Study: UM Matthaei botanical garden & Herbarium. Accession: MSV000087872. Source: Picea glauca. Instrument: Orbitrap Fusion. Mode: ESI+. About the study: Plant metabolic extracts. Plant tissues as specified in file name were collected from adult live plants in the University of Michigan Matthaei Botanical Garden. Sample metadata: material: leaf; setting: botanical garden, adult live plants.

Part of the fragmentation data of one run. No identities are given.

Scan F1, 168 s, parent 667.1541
- 201.0069 / 0.048
- 219.0178 / 0.368
- 237.0283 / 0.405
- 261.0284 / 0.047
- 311.0437 / 0.064
- 353.0544 / 0.360
- 363.0595 / 0.062
- 371.0652 / 1.000
- 515.1063 / 0.053
- 667.1537 / 0.080

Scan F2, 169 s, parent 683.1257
- 200.9840 / 0.043
- 224.9844 / 0.048
- 234.9899 / 0.110
- 266.9948 / 0.060
- 278.9955 / 0.036
- 302.9953 / 0.111
- 326.0075 / 0.060
- 327.0161 / 0.188
- 368.0190 / 0.134
- 369.0263 / 1.000

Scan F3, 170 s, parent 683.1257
- 200.9848 / 0.038
- 224.9845 / 0.047
- 234.9902 / 0.120
- 266.9945 / 0.050
- 278.9955 / 0.041
- 302.9952 / 0.085
- 326.0088 / 0.051
- 327.0162 / 0.160
- 368.0190 / 0.134
- 369.0263 / 1.000

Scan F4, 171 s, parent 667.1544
- 201.0071 / 0.053
- 219.0178 / 0.376
- 227.0233 / 0.057
- 237.0282 / 0.414
- 311.0439 / 0.070
- 353.0543 / 0.367
- 363.0600 / 0.094
- 371.0650 / 1.000
- 515.1061 / 0.059
- 667.1543 / 0.070

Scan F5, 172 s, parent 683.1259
- 200.9844 / 0.036
- 224.9842 / 0.051
- 234.9899 / 0.109
- 266.9943 / 0.061
- 278.9951 / 0.049
- 302.9948 / 0.090
- 326.0083 / 0.046
- 327.0162 / 0.164
- 368.0193 / 0.117
- 369.0263 / 1.000

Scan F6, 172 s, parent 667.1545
- 201.0072 / 0.055
- 219.0177 / 0.386
- 227.0227 / 0.055
- 237.0281 / 0.402
- 311.0441 / 0.073
- 353.0543 / 0.360
- 363.0598 / 0.077
- 371.0650 / 1.000
- 515.1072 / 0.055
- 667.1563 / 0.064

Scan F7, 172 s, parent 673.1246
- 153.0546 / 0.035
- 232.9928 / 0.029
- 275.0034 / 0.046
- 317.0137 / 0.329
- 329.0597 / 0.027
- 335.0243 / 0.036
- 339.0650 / 0.027
- 359.0243 / 1.000
- 367.0290 / 0.028
- 369.0295 / 0.188

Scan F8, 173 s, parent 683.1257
- 200.9845 / 0.039
- 224.9842 / 0.049
- 234.9903 / 0.111
- 266.9950 / 0.078
- 278.9957 / 0.048
- 302.9951 / 0.090
- 326.0086 / 0.057
- 327.0159 / 0.176
- 368.0195 / 0.131
- 369.0264 / 1.000

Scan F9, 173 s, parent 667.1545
- 219.0178 / 0.388
- 227.0230 / 0.051
- 237.0282 / 0.409
- 305.0325 / 0.051
- 311.0441 / 0.064
- 353.0541 / 0.379
- 363.0601 / 0.072
- 371.0649 / 1.000
- 515.1082 / 0.058
- 667.1548 / 0.074

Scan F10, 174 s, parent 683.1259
- 200.9845 / 0.045
- 224.9844 / 0.039
- 234.9901 / 0.123
- 266.9948 / 0.069
- 278.9945 / 0.052
- 302.9947 / 0.095
- 326.0080 / 0.056
- 327.0161 / 0.172
- 368.0190 / 0.123
- 369.0264 / 1.000

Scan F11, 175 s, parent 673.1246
- 153.0547 / 0.036
- 232.9920 / 0.020
- 275.0028 / 0.044
- 317.0137 / 0.334
- 329.0588 / 0.025
- 335.0229 / 0.030
- 339.0659 / 0.048
- 359.0242 / 1.000
- 367.0302 / 0.034
- 369.0300 / 0.205

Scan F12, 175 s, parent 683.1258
- 200.9848 / 0.036
- 224.9840 / 0.037
- 234.9901 / 0.106
- 266.9952 / 0.052
- 278.9953 / 0.050
- 302.9951 / 0.087
- 326.0080 / 0.047
- 327.0159 / 0.157
- 368.0194 / 0.118
- 369.0264 / 1.000

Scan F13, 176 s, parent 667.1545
- 201.0070 / 0.054
- 219.0177 / 0.380
- 237.0283 / 0.394
- 305.0335 / 0.055
- 311.0437 / 0.069
- 353.0544 / 0.387
- 363.0602 / 0.077
- 371.0651 / 1.000
- 515.1069 / 0.045
- 667.1536 / 0.065

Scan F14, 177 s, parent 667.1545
- 219.0178 / 0.387
- 227.0228 / 0.054
- 237.0282 / 0.404
- 261.0276 / 0.053
- 311.0439 / 0.076
- 353.0542 / 0.376
- 363.0593 / 0.077
- 371.0650 / 1.000
- 515.1078 / 0.060
- 667.1546 / 0.068

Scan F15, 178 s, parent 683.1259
- 200.9847 / 0.034
- 224.9848 / 0.042
- 234.9900 / 0.106
- 266.9946 / 0.054
- 278.9947 / 0.040
- 302.9946 / 0.086
- 326.0081 / 0.061
- 327.0162 / 0.173
- 368.0193 / 0.118
- 369.0264 / 1.000

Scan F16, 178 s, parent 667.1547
- 201.0073 / 0.064
- 219.0178 / 0.392
- 237.0282 / 0.417
- 305.0325 / 0.056
- 311.0433 / 0.069
- 353.0543 / 0.382
- 363.0595 / 0.077
- 371.0651 / 1.000
- 515.1092 / 0.054
- 667.1541 / 0.076

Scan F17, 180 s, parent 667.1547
- 201.0067 / 0.049
- 219.0178 / 0.406
- 237.0282 / 0.417
- 261.0274 / 0.046
- 311.0439 / 0.060
- 353.0546 / 0.335
- 363.0595 / 0.071
- 371.0650 / 1.000
- 515.1061 / 0.047
- 667.1527 / 0.079

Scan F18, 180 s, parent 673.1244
- 153.0545 / 0.030
- 232.9912 / 0.020
- 275.0037 / 0.026
- 317.0136 / 0.299
- 321.0114 / 0.022
- 335.0244 / 0.030
- 339.0655 / 0.048
- 359.0243 / 1.000
- 367.0294 / 0.034
- 369.0294 / 0.173

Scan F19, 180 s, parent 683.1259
- 200.9846 / 0.033
- 224.9846 / 0.043
- 234.9900 / 0.105
- 266.9946 / 0.061
- 278.9954 / 0.038
- 302.9949 / 0.103
- 326.0085 / 0.058
- 327.0160 / 0.178
- 368.0194 / 0.122
- 369.0264 / 1.000

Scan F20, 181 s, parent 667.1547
- 201.0069 / 0.060
- 219.0178 / 0.388
- 227.0231 / 0.052
- 237.0283 / 0.395
- 305.0339 / 0.046
- 311.0434 / 0.071
- 353.0544 / 0.357
- 363.0600 / 0.069
- 371.0651 / 1.000
- 667.1537 / 0.064

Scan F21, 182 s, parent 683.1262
- 200.9851 / 0.037
- 224.9840 / 0.042
- 234.9899 / 0.113
- 266.9953 / 0.054
- 278.9954 / 0.037
- 302.9947 / 0.095
- 326.0089 / 0.048
- 327.0162 / 0.174
- 368.0190 / 0.121
- 369.0265 / 1.000

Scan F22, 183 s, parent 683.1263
- 200.9844 / 0.042
- 224.9844 / 0.046
- 234.9902 / 0.115
- 266.9950 / 0.057
- 278.9952 / 0.038
- 302.9949 / 0.091
- 326.0087 / 0.050
- 327.0162 / 0.174
- 368.0189 / 0.127
- 369.0264 / 1.000

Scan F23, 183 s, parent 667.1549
- 201.0066 / 0.051
- 219.0179 / 0.369
- 237.0282 / 0.386
- 305.0325 / 0.057
- 311.0438 / 0.054
- 353.0546 / 0.354
- 353.1205 / 0.102
- 363.0607 / 0.067
- 371.0651 / 1.000
- 667.1576 / 0.049

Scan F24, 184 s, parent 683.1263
- 200.9848 / 0.047
- 224.9846 / 0.047
- 234.9901 / 0.117
- 266.9944 / 0.058
- 278.9955 / 0.043
- 302.9948 / 0.089
- 326.0078 / 0.054
- 327.0162 / 0.153
- 368.0193 / 0.105
- 369.0264 / 1.000

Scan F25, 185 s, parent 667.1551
- 219.0178 / 0.392
- 227.0226 / 0.045
- 237.0284 / 0.396
- 311.0443 / 0.061
- 353.0547 / 0.356
- 353.1207 / 0.160
- 363.0609 / 0.064
- 371.0652 / 1.000
- 515.1072 / 0.056
- 667.1557 / 0.060

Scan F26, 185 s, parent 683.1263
- 200.9845 / 0.047
- 224.9845 / 0.053
- 234.9902 / 0.119
- 266.9944 / 0.056
- 278.9942 / 0.039
- 302.9951 / 0.090
- 326.0084 / 0.050
- 327.0162 / 0.163
- 368.0191 / 0.122
- 369.0263 / 1.000

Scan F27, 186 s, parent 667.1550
- 201.0072 / 0.050
- 219.0178 / 0.357
- 237.0282 / 0.384
- 311.0436 / 0.055
- 353.0544 / 0.360
- 353.1198 / 0.059
- 363.0594 / 0.066
- 371.0651 / 1.000
- 515.1092 / 0.051
- 667.1558 / 0.056

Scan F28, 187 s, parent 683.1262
- 200.9843 / 0.043
- 224.9848 / 0.040
- 234.9900 / 0.108
- 266.9949 / 0.061
- 278.9945 / 0.043
- 302.9954 / 0.100
- 326.0088 / 0.056
- 327.0162 / 0.167
- 368.0197 / 0.125
- 369.0266 / 1.000

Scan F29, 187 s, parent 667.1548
- 201.0070 / 0.055
- 219.0179 / 0.375
- 227.0230 / 0.059
- 237.0284 / 0.375
- 261.0285 / 0.056
- 311.0442 / 0.065
- 353.0546 / 0.370
- 363.0617 / 0.062
- 371.0652 / 1.000
- 667.1596 / 0.065

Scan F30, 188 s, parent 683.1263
- 200.9844 / 0.038
- 224.9845 / 0.041
- 234.9902 / 0.117
- 266.9946 / 0.060
- 278.9949 / 0.048
- 302.9951 / 0.096
- 326.0093 / 0.048
- 327.0164 / 0.181
- 368.0190 / 0.127
- 369.0264 / 1.000

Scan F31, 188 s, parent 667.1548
- 219.0178 / 0.380
- 227.0228 / 0.048
- 237.0283 / 0.423
- 305.0329 / 0.055
- 311.0441 / 0.061
- 353.0544 / 0.360
- 363.0588 / 0.057
- 371.0651 / 1.000
- 515.1109 / 0.049
- 667.1537 / 0.084

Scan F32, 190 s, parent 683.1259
- 200.9840 / 0.041
- 224.9851 / 0.045
- 234.9901 / 0.113
- 266.9943 / 0.076
- 278.9953 / 0.052
- 302.9956 / 0.100
- 326.0091 / 0.055
- 327.0160 / 0.170
- 368.0193 / 0.107
- 369.0264 / 1.000

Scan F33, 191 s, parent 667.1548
- 201.0069 / 0.064
- 219.0178 / 0.385
- 237.0281 / 0.392
- 305.0334 / 0.044
- 311.0433 / 0.054
- 353.0540 / 0.328
- 363.0605 / 0.049
- 371.0652 / 1.000
- 515.1099 / 0.049
- 667.1553 / 0.076

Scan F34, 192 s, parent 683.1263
- 224.9851 / 0.037
- 234.9901 / 0.115
- 266.9953 / 0.062
- 278.9955 / 0.043
- 290.9951 / 0.037
- 302.9949 / 0.094
- 326.0085 / 0.049
- 327.0162 / 0.196
- 368.0191 / 0.115
- 369.0264 / 1.000

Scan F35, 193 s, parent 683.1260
- 224.9850 / 0.044
- 234.9902 / 0.122
- 266.9942 / 0.057
- 278.9947 / 0.041
- 290.9950 / 0.031
- 302.9948 / 0.097
- 326.0087 / 0.052
- 327.0156 / 0.160
- 368.0190 / 0.125
- 369.0264 / 1.000

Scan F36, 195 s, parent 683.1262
- 200.9839 / 0.042
- 224.9840 / 0.046
- 234.9901 / 0.105
- 266.9949 / 0.047
- 278.9946 / 0.047
- 302.9949 / 0.085
- 326.0078 / 0.051
- 327.0160 / 0.177
- 368.0196 / 0.121
- 369.0263 / 1.000

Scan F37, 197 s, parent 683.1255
- 200.9845 / 0.031
- 224.9852 / 0.045
- 234.9899 / 0.115
- 266.9940 / 0.067
- 278.9961 / 0.039
- 302.9947 / 0.095
- 326.0084 / 0.058
- 327.0158 / 0.161
- 368.0184 / 0.131
- 369.0258 / 1.000

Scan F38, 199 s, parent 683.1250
- 200.9851 / 0.037
- 224.9844 / 0.045
- 234.9900 / 0.131
- 266.9939 / 0.060
- 278.9953 / 0.039
- 302.9951 / 0.089
- 326.0080 / 0.054
- 327.0161 / 0.179
- 368.0194 / 0.137
- 369.0258 / 1.000

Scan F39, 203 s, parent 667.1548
- 201.0073 / 0.070
- 219.0176 / 0.456
- 227.0225 / 0.056
- 237.0284 / 0.452
- 311.0444 / 0.082
- 353.0556 / 0.394
- 363.0604 / 0.138
- 369.0272 / 0.149
- 371.0651 / 1.000
- 515.1075 / 0.055

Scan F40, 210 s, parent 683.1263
- 224.9845 / 0.046
- 234.9901 / 0.137
- 266.9945 / 0.069
- 278.9953 / 0.047
- 290.9938 / 0.040
- 302.9953 / 0.090
- 326.0088 / 0.052
- 327.0163 / 0.202
- 368.0191 / 0.101
- 369.0266 / 1.000

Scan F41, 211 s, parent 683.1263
- 200.9847 / 0.044
- 224.9835 / 0.041
- 234.9902 / 0.113
- 266.9945 / 0.062
- 278.9952 / 0.040
- 302.9945 / 0.091
- 326.0094 / 0.036
- 327.0158 / 0.184
- 368.0189 / 0.101
- 369.0266 / 1.000

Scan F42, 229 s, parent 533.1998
- 131.0494 / 0.102
- 137.0599 / 0.011
- 163.0756 / 0.045
- 204.0759 / 0.012
- 261.0436 / 0.023
- 381.0910 / 0.017
- 399.0974 / 0.024
- 401.1574 / 0.329
- 441.1064 / 0.022
- 533.2000 / 1.000

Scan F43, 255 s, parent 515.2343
- 182.0336 / 0.031
- 245.0859 / 0.037
- 266.0911 / 0.279
- 269.1222 / 0.094
- 290.1273 / 0.034
- 350.1486 / 1.000
- 350.6502 / 0.224

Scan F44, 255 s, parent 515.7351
- 202.1075 / 0.205
- 266.0912 / 0.260
- 269.1222 / 0.096
- 275.0965 / 0.057
- 328.1391 / 0.147
- 350.1487 / 1.000
- 350.6503 / 0.482
- 351.1531 / 0.126
- 364.1604 / 0.060
- 429.1436 / 0.070

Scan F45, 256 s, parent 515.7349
- 184.0969 / 0.102
- 202.1075 / 0.378
- 220.1181 / 0.086
- 266.0910 / 0.249
- 269.1222 / 0.090
- 328.1392 / 0.295
- 350.1487 / 1.000
- 350.6504 / 0.475
- 351.1539 / 0.153
- 364.1603 / 0.113

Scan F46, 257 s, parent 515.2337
- 131.0859 / 0.039
- 194.0706 / 0.036
- 266.0913 / 0.210
- 269.1233 / 0.054
- 275.0970 / 0.046
- 311.0917 / 0.045
- 350.1486 / 1.000
- 350.6502 / 0.210
- 371.1971 / 0.041
- 391.1190 / 0.043

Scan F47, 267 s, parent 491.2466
- 137.0600 / 0.090
- 151.0753 / 0.030
- 177.0541 / 0.032
- 189.0912 / 0.026
- 311.0553 / 0.048
- 329.0669 / 0.048
- 329.1053 / 0.031
- 347.1213 / 0.031
- 429.1629 / 0.219
- 491.2429 / 1.000

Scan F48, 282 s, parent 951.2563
- 85.0290 / 0.046
- 109.0287 / 0.037
- 127.0393 / 0.056
- 145.0496 / 0.039
- 243.0499 / 0.062
- 243.1015 / 0.142
- 287.0551 / 1.000
- 295.0970 / 0.066
- 317.0658 / 0.222
- 323.0917 / 0.055

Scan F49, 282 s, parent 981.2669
- 85.0290 / 0.068
- 127.0388 / 0.083
- 243.0506 / 0.056
- 243.1016 / 0.136
- 273.1127 / 0.085
- 287.0550 / 0.588
- 295.0962 / 0.067
- 317.0658 / 1.000
- 323.0913 / 0.055
- 353.1023 / 0.037

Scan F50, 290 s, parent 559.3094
- 123.0446 / 0.016
- 195.0997 / 0.028
- 275.0548 / 0.008
- 287.0565 / 0.008
- 379.1729 / 0.007
- 387.1990 / 0.288
- 397.1268 / 0.099
- 397.2553 / 0.009
- 409.0925 / 0.015
- 559.3093 / 1.000

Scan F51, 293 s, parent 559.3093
- 123.0442 / 0.022
- 195.0996 / 0.066
- 285.0582 / 0.020
- 379.1727 / 0.138
- 387.1989 / 0.462
- 397.1257 / 0.239
- 397.1827 / 0.049
- 397.2551 / 0.056
- 497.3091 / 0.140
- 559.3093 / 1.000

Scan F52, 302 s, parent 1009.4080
- 406.1773 / 0.135
- 452.1819 / 0.836
- 589.2671 / 0.134
- 680.2650 / 0.305
- 710.2715 / 0.127
- 842.3128 / 0.705
- 847.3510 / 0.127
- 872.3224 / 1.000
- 979.3952 / 0.196
- 1009.4094 / 0.652

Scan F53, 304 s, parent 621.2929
- 313.1179 / 0.022
- 406.1765 / 0.020
- 408.1924 / 0.037
- 426.2022 / 0.032
- 452.1816 / 0.292
- 482.1929 / 0.111
- 545.2739 / 0.025
- 589.2648 / 0.018
- 591.2814 / 0.665
- 621.2919 / 1.000

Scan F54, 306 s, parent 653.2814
- 251.1022 / 0.067
- 277.0821 / 0.896
- 414.1662 / 1.000
- 468.1763 / 0.146
- 490.2166 / 0.050
- 498.1876 / 0.395
- 516.1979 / 0.488
- 590.2496 / 0.053
- 635.2686 / 0.136
- 653.2822 / 0.315

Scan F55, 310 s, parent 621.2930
- 406.1754 / 0.020
- 408.1905 / 0.034
- 452.1820 / 0.275
- 482.1924 / 0.114
- 545.2726 / 0.017
- 591.2817 / 0.656
- 621.2922 / 1.000

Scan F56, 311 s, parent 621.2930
- 249.0868 / 0.093
- 442.1977 / 0.141
- 452.1829 / 0.182
- 453.1855 / 0.352
- 454.1885 / 0.490
- 482.1922 / 0.104
- 483.1958 / 0.268
- 484.1983 / 0.425
- 591.2783 / 0.401
- 621.2867 / 1.000

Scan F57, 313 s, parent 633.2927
- 139.0387 / 0.124
- 163.0387 / 0.179
- 181.0865 / 0.108
- 379.1883 / 0.131
- 380.2038 / 0.248
- 463.1395 / 0.095
- 466.1984 / 1.000
- 471.2234 / 0.089
- 496.2081 / 0.841
- 603.2806 / 0.310

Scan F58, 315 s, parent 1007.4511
- 235.1079 / 0.360
- 305.1133 / 1.000
- 426.2019 / 0.259
- 444.2132 / 0.121
- 456.2125 / 0.164
- 474.2223 / 0.116
- 606.2827 / 0.123
- 768.3352 / 0.316
- 797.3843 / 0.116
- 838.3417 / 0.286

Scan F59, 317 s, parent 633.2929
- 163.0390 / 0.021
- 406.1769 / 0.025
- 466.1977 / 1.000
- 496.2084 / 0.782
- 603.2818 / 0.270
- 633.2922 / 0.750

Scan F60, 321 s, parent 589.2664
- 257.1282 / 0.368
- 301.1189 / 0.120
- 313.1183 / 0.124
- 315.1339 / 0.276
- 331.1285 / 0.220
- 333.1445 / 0.996
- 409.1750 / 0.150
- 452.1818 / 1.000
- 468.2129 / 0.551
- 589.2591 / 0.550
